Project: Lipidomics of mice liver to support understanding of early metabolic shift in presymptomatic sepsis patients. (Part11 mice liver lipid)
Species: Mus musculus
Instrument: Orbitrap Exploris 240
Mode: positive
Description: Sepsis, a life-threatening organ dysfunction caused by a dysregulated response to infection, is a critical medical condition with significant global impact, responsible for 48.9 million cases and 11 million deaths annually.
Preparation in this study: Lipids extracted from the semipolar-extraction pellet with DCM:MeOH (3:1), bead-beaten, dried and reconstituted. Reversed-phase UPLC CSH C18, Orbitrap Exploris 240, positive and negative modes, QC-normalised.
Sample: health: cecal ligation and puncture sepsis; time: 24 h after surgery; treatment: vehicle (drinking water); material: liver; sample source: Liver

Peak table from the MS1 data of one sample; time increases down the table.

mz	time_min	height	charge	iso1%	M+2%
902.516	9.38	4.1e5	-	-	-
783.535	9.38	3.5e5	-	-	-
227.447	9.38	2.9e5	-	-	-
496.422	9.38	2.2e5	-	-	-
919.557	9.39	2.0e6	1	64	-
987.547	9.39	1.2e6	-	-	-
438.379	9.39	2.5e5	-	-	-
799.603	9.40	1.5e6	-	-	-
1151.362	9.40	1.5e6	2	173	-
399.770	9.40	1.5e6	2	42	-
1163.358	9.40	1.3e6	-	-	-
833.673	9.40	8.5e5	-	-	-
1202.331	9.40	7.2e5	2	89	-
1209.350	9.40	6.9e5	2	101	-
817.069	9.40	5.2e5	2	101	-
781.062	9.40	4.8e5	2	107	-
297.083	9.40	4.3e5	-	-	-
845.037	9.40	4.2e5	-	-	-
628.193	9.40	4.1e5	-	-	-
823.046	9.40	3.6e5	-	-	-
784.640	9.40	3.3e5	-	-	-
1185.351	9.42	1.7e6	2	155	-
800.547	9.42	1.6e6	1	37	-
912.529	9.42	1.4e6	1	50	-
203.086	9.42	1.3e6	-	-	-
813.551	9.42	1.1e6	1	56	-
880.534	9.42	6.7e5	-	-	-
945.545	9.42	5.7e5	-	-	-
1163.862	9.42	5.4e5	-	-	-
371.102	9.42	5.0e5	-	-	-
828.554	9.42	4.0e5	-	-	-
866.525	9.42	3.9e5	-	-	-
791.058	9.42	3.3e5	-	-	-
1159.349	9.43	1.2e6	2	111	-
761.470	9.43	1.1e6	-	-	-
1194.345	9.43	9.3e5	-	-	-
1187.356	9.43	7.6e5	-	-	-
917.550	9.43	7.6e5	-	-	-
841.528	9.43	6.9e5	1	65	-
1225.329	9.43	6.4e5	-	-	-
703.468	9.43	5.1e5	-	-	-
227.450	9.43	4.4e5	-	-	-
1105.168	9.43	4.0e5	1	110	-
809.540	9.43	2.8e5	-	-	-
867.542	9.44	8.0e5	-	-	-
1227.838	9.44	5.6e5	-	-	-
1200.344	9.44	4.8e5	2	129	-
822.543	9.44	4.2e5	-	-	-
526.432	9.44	3.2e5	-	-	-
554.175	9.44	2.6e5	-	-	-
1186.855	9.45	1.5e6	-	-	-
829.557	9.45	5.7e5	-	-	-
847.545	9.45	5.6e5	-	-	-
974.499	9.45	4.5e5	-	-	-
440.359	9.45	2.2e5	-	-	-
1193.844	9.46	1.3e6	-	-	-
1162.354	9.46	1.1e6	2	136	-
818.640	9.46	7.4e5	-	-	-
822.597	9.46	6.1e5	-	-	-
464.749	9.46	4.9e5	-	-	-
834.681	9.46	4.8e5	-	-	-
932.518	9.46	4.8e5	-	-	-
704.474	9.46	3.3e5	-	-	-
570.456	9.46	3.0e5	-	-	-
801.158	9.46	2.7e5	-	-	-
242.121	9.46	2.6e5	-	-	-
820.586	9.47	1.4e6	-	-	-
848.311	9.47	6.6e5	-	-	-
710.573	9.48	3.7e5	-	-	-
389.397	9.48	3.2e5	-	-	-
572.437	9.48	2.5e5	-	-	-
929.246	9.49	5.0e5	1	39	-
819.637	9.49	4.2e5	-	-	-
956.282	9.49	3.1e5	-	-	-
282.905	9.49	2.4e5	-	-	-
846.310	9.50	1.0e6	1	68	-
222.113	9.50	2.1e5	-	-	-
484.385	9.51	2.0e5	-	-	-
558.423	9.51	1.9e5	-	-	-
895.186	9.52	1.9e6	-	-	-
926.254	9.52	7.6e5	1	90	83
783.637	9.52	7.2e5	-	-	-
898.182	9.52	5.9e5	1	38	-
371.240	9.52	4.3e5	-	-	-
954.281	9.52	4.0e5	1	70	-
922.216	9.52	3.4e5	1	88	91
891.209	9.52	3.2e5	-	-	-
874.344	9.52	2.8e5	-	-	-
983.312	9.52	2.4e5	-	-	-
288.922	9.52	1.7e5	-	-	-
214.918	9.54	2.5e5	-	-	-
860.327	9.54	2.0e5	-	-	-
424.364	9.54	1.7e5	-	-	-
596.574	9.56	3.6e5	-	-	-
582.555	9.56	2.9e5	-	-	-
258.097	9.56	2.0e5	-	-	-
227.176	9.56	2.0e5	-	-	-
388.254	9.56	1.6e5	-	-	-
350.892	9.56	1.6e5	-	-	-
1320.081	9.57	8.0e5	1	73	40
